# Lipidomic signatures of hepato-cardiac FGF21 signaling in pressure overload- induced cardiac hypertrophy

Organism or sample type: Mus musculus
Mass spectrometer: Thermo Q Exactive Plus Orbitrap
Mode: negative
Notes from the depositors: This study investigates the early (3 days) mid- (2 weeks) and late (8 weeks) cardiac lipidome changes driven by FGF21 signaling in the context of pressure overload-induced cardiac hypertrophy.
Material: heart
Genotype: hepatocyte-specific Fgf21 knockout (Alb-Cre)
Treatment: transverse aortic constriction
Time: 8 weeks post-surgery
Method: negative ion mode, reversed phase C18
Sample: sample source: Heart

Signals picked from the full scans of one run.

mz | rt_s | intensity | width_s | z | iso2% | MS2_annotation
199.8502 | 41 | 9.8e5 | 27 | - | - |
293.1761 | 45 | 5.2e7 | 4 | 1 | 1 |
431.1843 | 45 | 1.6e7 | 4 | 1 | 2 |
236.1050 | 45 | 1.3e7 | 4 | 1 | - |
221.1541 | 45 | 7.2e6 | 4 | - | - |
239.1285 | 45 | 2.4e6 | 4 | - | - |
195.1381 | 45 | 2.1e6 | 4 | - | - |
297.1529 | 45 | 1.4e6 | 4 | 1 | - |
220.1464 | 45 | 1.1e6 | 3 | - | - |
393.1017 | 45 | 9.6e5 | 3 | - | - |
409.0964 | 45 | 9.3e5 | 4 | - | - |
309.1710 | 45 | 9.0e5 | 4 | - | - |
265.1480 | 45 | 4.2e5 | 5 | - | - |
242.8233 | 48 | 4.1e5 | 23 | 1 | - |
311.1691 | 49 | 1.9e6 | 6 | 1 | 4 |
336.8562 | 51 | 5.5e5 | 37 | - | - |
244.8229 | 52 | 6.6e5 | 38 | - | - |
295.2281 | 53 | 5.0e5 | 4 | - | - |
325.1848 | 54 | 2.2e6 | 8 | 1 | 4 | C18H29O3S-
612.3311 | 55 | 1.1e7 | 5 | 1 | 6 |
508.2681 | 56 | 1.2e7 | 6 | 1 | 4 |
524.2784 | 57 | 8.8e6 | 4 | 1 | 5 | LPE 22:6, C27H44NO7P [M-H]-
588.3313 | 58 | 2.6e6 | 6 | 1 | 5 | LPC 20:4, C28H50NO7P [M+HCOO]-
156.8936 | 59 | 5.2e5 | 15 | - | - |
564.3310 | 59 | 1.3e7 | 6 | 1 | 5 | LPC 18:2, C26H50NO7P [M+HCOO]-
552.2738 | 59 | 1.1e6 | 5 | 1 | - |
500.2788 | 60 | 9.6e5 | 4 | 1 | - |
159.8926 | 60 | 5.5e5 | 16 | - | - |
339.2004 | 62 | 1.2e6 | 7 | 1 | 4 |
476.2786 | 62 | 8.9e5 | 6 | 1 | - | C23H44NO7P [M-H]-
279.2332 | 62 | 7.3e5 | 4 | 1 | - |
199.8502 | 63 | 6.8e5 | 3 | - | - |
243.8992 | 64 | 6.6e5 | 16 | - | - |
590.3470 | 64 | 6.5e5 | 7 | 1 | - | LPC 20:3, C28H52NO7P [M+HCOO]-
244.8970 | 66 | 5.1e5 | 23 | - | - |
199.8502 | 66 | 7.4e5 | 8 | - | - |
464.2780 | 69 | 2.7e7 | 4 | 1 | 3 |
465.2735 | 70 | 4.1e5 | 4 | - | - |
473.2827 | 73 | 1.2e6 | 4 | 1 | - | C28H42O4P-
540.3306 | 74 | 6.0e7 | 4 | 1 | 4 |
480.3097 | 74 | 1.8e6 | 4 | 1 | - |
1035.6644 | 74 | 1.2e6 | 4 | 1 | 14 |
859.5881 | 74 | 4.8e5 | 6 | 1 | 13 |
654.3088 | 74 | 4.1e5 | 5 | 1 | - |
566.3468 | 77 | 3.9e6 | 5 | 1 | 5 |
452.2788 | 77 | 2.5e6 | 4 | 1 | 3 | LPE 16:0, C21H44NO7P [M-H]-
159.8927 | 77 | 5.6e5 | 29 | - | - |
281.2488 | 77 | 4.4e5 | 4 | 1 | - |
156.8936 | 79 | 5.3e5 | 13 | - | - |
478.2942 | 81 | 5.5e5 | 5 | 1 | - | LPE 18:1, C23H46NO7P [M-H]-
243.8241 | 83 | 6.8e5 | 25 | - | - |
240.8251 | 83 | 5.7e5 | 24 | - | - |
258.9009 | 83 | 4.2e5 | 25 | - | - |
184.8887 | 84 | 4.1e5 | 25 | - | - |
244.8229 | 85 | 6.4e5 | 25 | - | - |
554.3468 | 86 | 2.5e6 | 4 | 1 | 4 |
436.2839 | 88 | 7.5e5 | 5 | 1 | - |
156.8936 | 93 | 5.3e5 | 18 | - | - |
187.8878 | 93 | 4.4e5 | 18 | - | - |
246.8237 | 93 | 9.1e5 | 25 | - | - |
199.8502 | 95 | 9.1e5 | 24 | - | - |
243.8993 | 95 | 9.1e5 | 25 | - | - |
244.8971 | 96 | 7.5e5 | 24 | - | - |
201.8582 | 100 | 6.1e5 | 27 | - | - |
568.3622 | 102 | 4.4e7 | 5 | 1 | 5 |
508.3410 | 102 | 1.1e6 | 5 | 1 | 4 | C25H51NO7P-
1091.7268 | 102 | 6.8e5 | 4 | 1 | 17 |
156.8936 | 107 | 4.4e5 | 6 | - | - |
480.3098 | 108 | 4.2e6 | 5 | 1 | 3 |
507.1496 | 115 | 6.8e5 | 4 | - | - |
504.1508 | 115 | 5.5e5 | 4 | - | - |
505.1491 | 115 | 5.3e5 | 4 | - | - |
156.8936 | 115 | 5.2e5 | 12 | - | - |
501.1517 | 115 | 4.8e5 | 4 | - | - |
188.8866 | 115 | 4.6e5 | 78 | - | - |
187.8878 | 115 | 4.1e5 | 26 | - | - |
190.8874 | 116 | 6.9e5 | 227 | - | - |
582.3783 | 123 | 7.7e5 | 6 | 1 | 5 | LPC 19:0, C27H56NO7P [M+HCOO]-
464.3149 | 125 | 9.1e5 | 5 | 1 | 4 |
379.1591 | 127 | 7.4e5 | 4 | 1 | - |
395.1537 | 127 | 5.4e5 | 4 | - | - |
465.3046 | 147 | 1.2e6 | 5 | 1 | 5 |
187.8878 | 147 | 4.4e5 | 57 | - | - |
596.3939 | 148 | 1.0e6 | 7 | 1 | 7 | LPC 20:0, C28H58NO7P [M+HCOO]-
246.8237 | 150 | 1.0e6 | 63 | - | - |
156.8936 | 150 | 5.7e5 | 48 | - | - |
188.8866 | 155 | 4.5e5 | 29 | - | - |
441.2036 | 158 | 5.1e5 | 4 | 1 | - |
245.8242 | 160 | 4.4e5 | 62 | - | - |
358.1778 | 161 | 5.5e5 | 4 | 1 | - |
355.1589 | 162 | 5.6e5 | 5 | 1 | - |
371.1537 | 162 | 4.1e5 | 5 | 1 | - |
184.8887 | 166 | 4.1e5 | 32 | - | - |
158.9742 | 167 | 5.1e6 | 6 | 1 | 4 |
258.9008 | 167 | 1.0e6 | 8 | - | - |
204.9395 | 167 | 4.7e5 | 21 | - | - |
161.8844 | 167 | 4.3e5 | 102 | - | - |
200.8580 | 169 | 6.4e6 | 8 | - | - |
535.1812 | 169 | 4.2e6 | 5 | 1 | 34 |
242.9056 | 169 | 3.9e6 | 8 | 1 | 5 |
